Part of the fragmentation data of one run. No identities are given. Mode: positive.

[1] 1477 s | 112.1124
strong (>30%): 58.0660 112.1123
weak (<5%): 59.0694

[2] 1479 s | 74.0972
strong (>30%): 74.0971 56.0504
weak (<5%): 57.0537

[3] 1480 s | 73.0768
strong (>30%): 56.0504 73.0767
weak (<5%): 57.0538

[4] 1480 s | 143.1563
strong (>30%): 58.0660
medium (5-30%): 55.0551

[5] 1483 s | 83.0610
strong (>30%): 83.0609
medium (5-30%): 56.0503 55.0552
weak (<5%): 57.5026 69.2594 73.6232 63.2888 58.5039 60.7017

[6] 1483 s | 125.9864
strong (>30%): 58.0660
medium (5-30%): 86.0970 84.9603
weak (<5%): 55.0550 59.0691

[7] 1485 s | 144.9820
strong (>30%): 121.9663
medium (5-30%): 62.9299 144.9821 58.0660 88.0763
weak (<5%): 103.9559 60.0817 84.0815

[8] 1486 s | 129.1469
strong (>30%): 85.1018 57.0707 129.1470
medium (5-30%): 55.0550 58.0659 110.0965
weak (<5%): 69.0707 74.0970 56.0719

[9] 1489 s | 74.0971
strong (>30%): 74.0971 56.0504
weak (<5%): 57.0538

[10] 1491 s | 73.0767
strong (>30%): 56.0504 73.0767
weak (<5%): 57.0537

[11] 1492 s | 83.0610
strong (>30%): 83.0609 56.0503
medium (5-30%): 55.0551
weak (<5%): 78.2496 56.7443

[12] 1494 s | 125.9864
strong (>30%): 58.0660 86.0970
medium (5-30%): 84.9602
weak (<5%): 55.0550 84.0813

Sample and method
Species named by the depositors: Water
Preparation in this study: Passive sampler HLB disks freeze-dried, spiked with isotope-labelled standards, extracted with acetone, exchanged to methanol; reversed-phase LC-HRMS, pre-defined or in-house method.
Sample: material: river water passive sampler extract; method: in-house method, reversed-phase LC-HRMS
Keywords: Network
